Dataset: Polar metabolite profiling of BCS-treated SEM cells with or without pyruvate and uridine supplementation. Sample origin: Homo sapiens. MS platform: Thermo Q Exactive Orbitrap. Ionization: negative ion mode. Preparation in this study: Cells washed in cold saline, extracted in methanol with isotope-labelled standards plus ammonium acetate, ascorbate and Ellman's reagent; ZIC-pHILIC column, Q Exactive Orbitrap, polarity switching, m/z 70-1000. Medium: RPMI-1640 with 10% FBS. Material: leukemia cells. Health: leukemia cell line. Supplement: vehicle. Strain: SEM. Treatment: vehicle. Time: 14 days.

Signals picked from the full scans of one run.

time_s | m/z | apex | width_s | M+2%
358 | 103.003 | 1.2e5 | 6 | -
359 | 396.021 | 3.4e5 | 6 | -
359 | 595.990 | 2.9e5 | 10 | -
359 | 416.946 | 4.0e5 | 15 | -
359 | 157.087 | 2.5e5 | 13 | -
359 | 339.200 | 2.0e5 | 13 | -
359 | 226.018 | 1.8e5 | 12 | -
361 | 153.992 | 9.9e5 | 6 | -
361 | 244.973 | 6.4e5 | 5 | -
361 | 373.022 | 6.3e5 | 22 | -
361 | 587.995 | 5.7e5 | 18 | -
361 | 229.958 | 4.9e5 | 3 | -
361 | 154.996 | 3.6e5 | 6 | -
361 | 87.996 | 3.6e5 | 9 | -
361 | 152.985 | 3.5e5 | 10 | -
361 | 284.268 | 2.6e5 | 18 | -
361 | 425.004 | 2.5e5 | 10 | -
361 | 382.982 | 2.3e5 | 13 | -
361 | 167.988 | 2.1e5 | 7 | -
361 | 277.944 | 1.8e5 | 7 | -
361 | 405.048 | 1.6e5 | 11 | -
361 | 98.025 | 1.6e5 | 24 | -
361 | 100.004 | 1.6e5 | 10 | -
361 | 400.032 | 1.6e5 | 12 | -
361 | 415.010 | 1.5e5 | 22 | -
361 | 247.026 | 1.4e5 | 9 | -
361 | 248.002 | 1.3e5 | 4 | -
362 | 398.961 | 3.9e5 | 10 | -
362 | 423.059 | 2.4e5 | 14 | -
362 | 118.014 | 3.7e5 | 24 | -
362 | 88.988 | 2.6e5 | 18 | -
362 | 584.976 | 2.5e5 | 19 | -
362 | 227.202 | 2.3e5 | 22 | -
362 | 369.004 | 2.1e5 | 31 | -
362 | 422.003 | 1.8e5 | 30 | -
362 | 366.040 | 1.6e5 | 15 | -
362 | 605.005 | 1.4e5 | 7 | -
362 | 116.035 | 1.2e5 | 7 | -
363 | 372.956 | 7.3e4 | 6 | -
364 | 101.024 | 1.1e6 | 31 | -
364 | 71.014 | 9.0e5 | 12 | -
364 | 219.015 | 3.9e5 | 16 | -
364 | 144.030 | 3.8e5 | 24 | -
364 | 84.332 | 2.7e5 | 6 | -
364 | 172.025 | 2.4e5 | 22 | -
364 | 76.970 | 1.9e5 | 12 | -
364 | 154.995 | 1.7e5 | 6 | -
364 | 265.148 | 1.3e5 | 6 | -
364 | 185.082 | 1.3e5 | 28 | -
364 | 133.014 | 8.7e4 | 27 | -
364 | 322.980 | 8.2e4 | 12 | -
364 | 565.051 | 6.4e4 | 4 | -
365 | 365.036 | 1.2e6 | 15 | -
365 | 226.996 | 8.1e5 | 20 | -
365 | 401.057 | 6.4e5 | 28 | -
365 | 208.986 | 5.7e5 | 24 | -
365 | 73.029 | 3.5e5 | 28 | -
365 | 527.043 | 3.0e5 | 22 | -
365 | 171.103 | 2.8e5 | 139 | -
365 | 129.024 | 2.8e5 | 13 | -
365 | 193.024 | 2.4e5 | 28 | -
365 | 72.993 | 2.0e5 | 7 | -
365 | 287.005 | 2.0e5 | 16 | -
365 | 608.974 | 1.4e5 | 16 | -
365 | 385.052 | 1.3e5 | 12 | -
365 | 382.063 | 1.1e5 | 18 | -
365 | 469.010 | 1.1e5 | 13 | -
365 | 166.044 | 1.0e5 | 6 | -
365 | 171.066 | 9.1e4 | 6 | -
365 | 435.956 | 8.0e4 | 7 | -
365 | 326.188 | 7.3e4 | 9 | -
366 | 539.012 | 2.1e5 | 18 | -
367 | 115.003 | 6.1e5 | 27 | -
367 | 124.988 | 4.2e5 | 18 | -
367 | 316.040 | 3.5e5 | 43 | -
367 | 205.035 | 2.2e5 | 15 | -
367 | 210.983 | 2.1e5 | 15 | -
367 | 275.039 | 1.7e5 | 12 | -
367 | 142.014 | 1.4e5 | 18 | -
367 | 129.058 | 1.2e5 | 10 | -
367 | 417.949 | 1.1e5 | 7 | -
367 | 139.998 | 9.8e4 | 7 | -
367 | 80.779 | 9.7e4 | 25 | -
367 | 303.035 | 8.5e4 | 4 | -
368 | 564.021 | 1.8e5 | 28 | -
368 | 589.993 | 6.6e4 | 6 | -
368 | 127.004 | 3.8e5 | 27 | -
368 | 228.993 | 3.0e5 | 14 | -
368 | 509.033 | 2.9e5 | 18 | -
368 | 381.078 | 2.1e5 | 15 | -
368 | 185.155 | 1.7e5 | 102 | -
368 | 235.034 | 1.4e5 | 7 | -
368 | 119.035 | 1.2e5 | 6 | -
368 | 402.060 | 1.2e5 | 16 | -
368 | 84.444 | 8.7e4 | 6 | -
368 | 287.922 | 6.7e4 | 4 | -
370 | 192.023 | 1.4e6 | 31 | -
370 | 538.012 | 7.5e5 | 22 | -
370 | 100.012 | 3.1e5 | 27 | -
370 | 218.030 | 1.6e5 | 10 | -
370 | 372.026 | 1.6e5 | 20 | -
370 | 200.986 | 1.4e5 | 7 | -
370 | 87.885 | 1.4e5 | 6 | -
370 | 241.217 | 1.3e5 | 11 | -
370 | 84.009 | 1.3e5 | 13 | -
370 | 419.068 | 1.3e5 | 19 | -
370 | 128.980 | 1.0e5 | 19 | -
370 | 313.003 | 8.5e4 | 7 | -
370 | 487.021 | 8.3e4 | 10 | -
370 | 323.062 | 6.4e4 | 9 | -
371 | 528.047 | 7.5e4 | 17 | -
371 | 217.020 | 9.2e5 | 56 | -
371 | 71.014 | 8.9e5 | 10 | -
371 | 289.037 | 4.9e5 | 20 | -
371 | 390.049 | 4.8e5 | 38 | -
371 | 278.012 | 2.4e5 | 30 | -
371 | 129.024 | 2.3e5 | 10 | -
371 | 389.052 | 2.1e5 | 9 | -
371 | 197.996 | 2.0e5 | 6 | -
371 | 154.003 | 1.4e5 | 19 | -
371 | 814.920 | 1.3e5 | 6 | -
371 | 158.127 | 1.2e5 | 13 | -
371 | 112.004 | 1.1e5 | 7 | -
371 | 241.020 | 1.1e5 | 6 | -
371 | 197.979 | 1.1e5 | 7 | -
371 | 480.071 | 7.9e4 | 4 | -
371 | 574.036 | 7.1e4 | 19 | -
371 | 574.083 | 6.7e4 | 10 | -
372 | 321.046 | 2.8e5 | 23 | -
372 | 557.023 | 4.3e5 | 30 | -
372 | 394.986 | 4.0e5 | 18 | -
372 | 277.019 | 3.7e5 | 6 | -
372 | 187.022 | 3.1e5 | 50 | -
372 | 729.997 | 2.9e5 | 39 | -
372 | 113.991 | 2.8e5 | 25 | -
372 | 84.332 | 2.7e5 | 9 | -
372 | 197.977 | 1.9e5 | 7 | -
372 | 129.014 | 1.8e5 | 7 | -
372 | 199.022 | 1.6e5 | 15 | -
372 | 170.995 | 1.4e5 | 4 | -
372 | 136.101 | 9.8e4 | 12 | -
372 | 307.047 | 9.0e4 | 16 | -
372 | 116.983 | 8.7e4 | 7 | -
372 | 197.913 | 8.1e4 | 12 | -
374 | 154.014 | 2.5e5 | 94 | -
374 | 209.003 | 1.8e5 | 33 | -
374 | 459.905 | 6.7e4 | 4 | -
374 | 244.007 | 6.1e4 | 3 | -
375 | 558.024 | 8.7e4 | 25 | -
375 | 338.015 | 3.1e5 | 62 | -
375 | 205.035 | 1.4e5 | 7 | -
375 | 139.998 | 1.3e5 | 16 | -
375 | 146.025 | 1.1e5 | 114 | -
375 | 213.186 | 9.1e4 | 15 | -
375 | 181.996 | 8.8e4 | 7 | -
375 | 281.015 | 8.5e4 | 7 | -
375 | 280.983 | 7.2e4 | 12 | -
375 | 119.035 | 6.4e4 | 6 | -
377 | 599.020 | 1.4e6 | 3 | -
377 | 408.046 | 8.3e5 | 24 | -
377 | 425.003 | 4.4e5 | 3 | -
377 | 458.902 | 3.0e5 | 79 | -
377 | 407.028 | 3.0e5 | 4 | -
377 | 106.996 | 2.8e5 | 18 | -
377 | 110.025 | 1.8e5 | 27 | -
377 | 166.014 | 1.6e5 | 87 | -
377 | 426.056 | 1.3e5 | 6 | -
377 | 443.013 | 1.2e5 | 4 | -
377 | 200.010 | 1.1e5 | 7 | -
377 | 274.892 | 9.0e4 | 23 | -
377 | 363.179 | 7.1e4 | 7 | -
377 | 249.010 | 6.6e4 | 6 | -
378 | 427.054 | 4.5e5 | 6 | -
378 | 363.030 | 1.7e5 | 48 | -
378 | 583.062 | 1.3e5 | 4 | -
378 | 394.749 | 7.6e4 | 3 | -
378 | 199.170 | 4.9e5 | 138 | -
378 | 129.056 | 2.7e5 | 138 | -
378 | 573.031 | 2.1e5 | 28 | -
378 | 95.014 | 8.9e4 | 9 | -
378 | 351.979 | 8.6e4 | 4 | -
378 | 232.007 | 7.9e4 | 6 | -
378 | 313.003 | 6.1e4 | 6 | -
380 | 222.982 | 7.3e4 | 8 | -
380 | 780.952 | 3.5e5 | 51 | -
380 | 148.043 | 1.7e5 | 7 | -
380 | 153.992 | 1.6e5 | 6 | -
380 | 154.995 | 1.5e5 | 18 | -
380 | 367.991 | 1.2e5 | 6 | -
380 | 173.082 | 8.8e4 | 9 | -
380 | 156.996 | 8.1e4 | 9 | -
380 | 118.041 | 8.1e4 | 10 | -
380 | 80.891 | 7.6e4 | 10 | -
380 | 245.038 | 6.0e4 | 12 | -
381 | 250.145 | 1.0e5 | 6 | -
381 | 269.248 | 9.0e4 | 20 | -
381 | 389.017 | 8.8e4 | 18 | -
381 | 116.035 | 8.8e4 | 9 | -
381 | 185.987 | 7.7e4 | 6 | -
381 | 363.173 | 6.6e4 | 7 | -
381 | 84.444 | 6.3e4 | 9 | -
381 | 291.008 | 6.1e4 | 4 | -
383 | 143.108 | 8.9e5 | 64 | -
383 | 203.082 | 4.3e5 | 18 | -
383 | 220.179 | 3.5e5 | 21 | -
383 | 337.022 | 3.3e5 | 63 | -
383 | 353.007 | 3.2e5 | 57 | -
383 | 80.780 | 2.8e5 | 24 | -
383 | 563.007 | 1.9e5 | 11 | -
383 | 460.900 | 1.7e5 | 37 | -
383 | 699.020 | 1.4e5 | 22 | -
383 | 781.954 | 1.2e5 | 25 | -
383 | 98.025 | 1.1e5 | 6 | -
383 | 152.035 | 1.0e5 | 12 | -
383 | 201.981 | 7.6e4 | 6 | -
383 | 269.212 | 7.0e4 | 35 | -
383 | 459.905 | 7.0e4 | 4 | -
383 | 290.012 | 6.0e4 | 6 | -
384 | 748.980 | 3.8e5 | 18 | -
384 | 577.003 | 1.7e5 | 13 | -
384 | 131.035 | 1.4e5 | 16 | -
384 | 372.971 | 8.2e4 | 10 | -
384 | 183.103 | 7.6e4 | 10 | -
384 | 230.019 | 7.2e4 | 6 | -
384 | 234.158 | 6.2e4 | 15 | -
385 | 362.955 | 1.3e5 | 13 | -
385 | 275.043 | 1.2e5 | 43 | -
386 | 154.057 | 7.0e5 | 19 | -
386 | 108.003 | 1.8e5 | 10 | -
386 | 216.030 | 1.4e5 | 18 | -
386 | 715.014 | 8.2e4 | 9 | -
386 | 129.030 | 8.2e4 | 12 | -
386 | 255.019 | 7.7e4 | 3 | -
386 | 322.981 | 6.0e4 | 9 | -
387 | 352.015 | 5.4e5 | 69 | -
387 | 385.978 | 8.8e4 | 8 | -
387 | 148.044 | 2.5e5 | 10 | -
387 | 354.011 | 1.3e5 | 3 | -
387 | 294.179 | 9.8e4 | 46 | -
387 | 363.177 | 9.4e4 | 6 | -
387 | 159.066 | 7.7e4 | 10 | -
389 | 273.999 | 9.3e5 | 4 | -
389 | 87.009 | 9.3e5 | 6 | -
389 | 408.059 | 8.2e5 | 6 | -
389 | 425.003 | 8.2e5 | 3 | -
389 | 427.054 | 6.9e5 | 3 | -
389 | 364.052 | 6.3e5 | 3 | -
389 | 321.000 | 3.2e5 | 4 | -
389 | 426.069 | 2.8e5 | 4 | -
389 | 363.039 | 2.3e5 | 37 | -
389 | 363.068 | 1.8e5 | 4 | -
389 | 349.014 | 1.8e5 | 4 | -
389 | 407.062 | 1.8e5 | 4 | -
389 | 277.944 | 1.5e5 | 4 | -
389 | 114.019 | 1.5e5 | 21 | -
389 | 347.044 | 1.3e5 | 6 | -
389 | 561.988 | 1.3e5 | 32 | -
389 | 196.040 | 1.1e5 | 9 | -
389 | 231.012 | 9.3e4 | 5 | -
389 | 137.024 | 8.8e4 | 44 | -
389 | 86.033 | 8.4e4 | 9 | -
389 | 198.060 | 8.2e4 | 10 | -
389 | 317.043 | 7.2e4 | 4 | -
389 | 94.995 | 6.9e4 | 9 | -
389 | 288.033 | 6.7e4 | 12 | -
390 | 586.992 | 1.3e6 | 4 | 11
390 | 275.979 | 1.2e6 | 3 | -
390 | 276.987 | 1.2e6 | 3 | -
390 | 273.976 | 1.1e6 | 3 | -
390 | 303.974 | 8.3e5 | 3 | -
390 | 398.958 | 7.0e5 | 3 | -
390 | 594.978 | 5.6e5 | 3 | -
390 | 261.980 | 5.2e5 | 3 | -
390 | 394.752 | 4.9e5 | 4 | -
390 | 416.946 | 3.5e5 | 3 | -
390 | 625.951 | 2.8e5 | 4 | -
390 | 242.982 | 2.5e5 | 3 | -
390 | 321.985 | 2.4e5 | 3 | -
390 | 277.994 | 2.1e5 | 3 | -
390 | 122.991 | 9.8e5 | 4 | -
390 | 812.923 | 9.1e5 | 4 | -
390 | 395.171 | 5.7e5 | 4 | -
390 | 98.743 | 5.4e5 | 6 | -
390 | 233.981 | 4.5e5 | 4 | -
390 | 151.981 | 4.4e5 | 4 | -
390 | 205.986 | 3.8e5 | 4 | -
390 | 185.969 | 2.3e5 | 6 | -
390 | 584.976 | 2.3e5 | 4 | -
390 | 106.996 | 2.0e5 | 13 | -
390 | 185.118 | 1.1e5 | 44 | -
390 | 518.016 | 1.1e5 | 5 | -
390 | 232.007 | 7.0e4 | 4 | -
392 | 573.031 | 1.3e5 | 14 | -
392 | 322.980 | 6.0e4 | 9 | -
393 | 350.003 | 1.2e5 | 24 | -
393 | 201.981 | 7.4e4 | 26 | -
393 | 245.039 | 6.9e4 | 8 | -
393 | 197.912 | 6.8e4 | 9 | -
393 | 205.035 | 6.7e4 | 6 | -
393 | 731.002 | 6.2e4 | 9 | -
393 | 255.019 | 6.1e4 | 5 | -
394 | 699.021 | 1.4e5 | 21 | -
395 | 384.975 | 3.1e5 | 26 | -
395 | 425.988 | 2.3e5 | 24 | -
395 | 144.002 | 1.6e5 | 44 | -
395 | 185.987 | 8.4e4 | 7 | -
395 | 131.023 | 7.6e4 | 11 | -
395 | 111.020 | 7.5e4 | 15 | -
395 | 362.809 | 7.3e4 | 16 | -
395 | 271.035 | 6.5e4 | 11 | -
396 | 362.946 | 1.3e5 | 20 | -
396 | 362.955 | 1.2e5 | 14 | -
396 | 274.988 | 9.6e4 | 14 | -
396 | 254.015 | 7.9e5 | 38 | -
396 | 362.969 | 1.9e5 | 11 | -
396 | 781.954 | 1.3e5 | 9 | -
396 | 116.983 | 1.3e5 | 30 | -
396 | 241.217 | 1.2e5 | 18 | -
396 | 721.001 | 9.7e4 | 11 | -
396 | 134.046 | 9.6e4 | 6 | -
396 | 98.025 | 9.5e4 | 33 | -
396 | 247.026 | 9.3e4 | 7 | -
396 | 394.757 | 8.7e4 | 17 | -
396 | 216.030 | 8.4e4 | 11 | -
396 | 415.009 | 6.8e4 | 14 | -
396 | 574.082 | 6.4e4 | 7 | -
396 | 90.750 | 6.3e4 | 11 | -
396 | 210.034 | 6.1e4 | 6 | -
397 | 334.975 | 7.3e4 | 9 | -
398 | 139.023 | 4.8e5 | 81 | -
398 | 144.030 | 1.2e5 | 29 | -
398 | 103.040 | 8.6e4 | 32 | -
398 | 177.092 | 8.2e4 | 6 | -
398 | 354.011 | 7.0e4 | 12 | -
398 | 440.970 | 6.3e4 | 17 | -
398 | 113.024 | 6.2e4 | 11 | -
398 | 585.982 | 6.2e4 | 5 | -
398 | 275.133 | 6.0e4 | 20 | -
399 | 749.983 | 1.4e5 | 11 | -
399 | 233.015 | 6.3e4 | 11 | -
400 | 553.003 | 8.3e5 | 22 | -
401 | 197.996 | 1.4e5 | 11 | -
401 | 291.160 | 6.3e4 | 8 | -
402 | 395.019 | 3.5e5 | 6 | -
402 | 395.007 | 2.6e5 | 3 | -
404 | 350.975 | 8.8e5 | 3 | -
404 | 260.992 | 8.4e5 | 3 | -
404 | 276.987 | 5.7e5 | 3 | -
404 | 122.991 | 4.4e5 | 6 | -
404 | 812.923 | 4.2e5 | 6 | -
404 | 275.979 | 4.2e5 | 3 | -
404 | 427.054 | 4.0e5 | 8 | -
404 | 273.976 | 2.8e5 | 3 | -
404 | 395.172 | 2.8e5 | 5 | -
404 | 98.743 | 2.8e5 | 6 | -
404 | 303.974 | 2.7e5 | 3 | -
404 | 261.980 | 2.2e5 | 3 | -
404 | 332.063 | 2.0e5 | 3 | -
404 | 227.005 | 1.4e5 | 3 | -
404 | 321.985 | 1.3e5 | 3 | -
404 | 423.059 | 1.2e5 | 5 | -
404 | 302.052 | 1.2e5 | 3 | -
404 | 185.969 | 1.2e5 | 11 | -
404 | 170.995 | 1.1e5 | 11 | -
404 | 277.943 | 1.1e5 | 8 | -
404 | 382.983 | 8.7e4 | 5 | -
404 | 103.004 | 8.4e4 | 32 | -
404 | 129.030 | 8.2e4 | 30 | -
404 | 303.045 | 7.9e4 | 6 | -
404 | 234.158 | 7.6e4 | 6 | -
404 | 122.006 | 6.8e4 | 17 | -
404 | 169.098 | 6.8e4 | 11 | -
404 | 463.012 | 6.7e4 | 6 | -
404 | 239.140 | 6.7e4 | 8 | -
404 | 154.047 | 6.5e4 | 18 | -
404 | 244.007 | 6.2e4 | 9 | -
405 | 270.101 | 1.4e5 | 45 | -
405 | 197.977 | 1.4e5 | 27 | -
405 | 293.997 | 6.3e4 | 9 | -
405 | 141.092 | 6.0e4 | 11 | -
407 | 150.042 | 1.2e5 | 14 | -
407 | 131.023 | 7.6e4 | 11 | -
407 | 255.019 | 7.2e4 | 14 | -
407 | 145.087 | 7.2e4 | 11 | -
407 | 172.142 | 6.2e4 | 12 | -
408 | 335.050 | 7.0e4 | 8 | -
408 | 87.009 | 7.9e5 | 6 | -
408 | 721.002 | 1.1e5 | 8 | -
408 | 127.076 | 7.7e4 | 33 | -
408 | 715.014 | 7.4e4 | 9 | -
408 | 210.033 | 5.9e4 | 11 | -
409 | 236.005 | 1.9e5 | 56 | -
410 | 157.051 | 7.7e4 | 24 | -
410 | 164.989 | 6.7e4 | 8 | -
410 | 385.051 | 6.3e4 | 5 | -
411 | 419.068 | 6.0e4 | 37 | -
413 | 260.992 | 1.2e6 | 3 | 7
413 | 229.986 | 7.0e5 | 3 | -
413 | 350.976 | 6.6e5 | 3 | -
413 | 586.992 | 6.5e5 | 3 | -
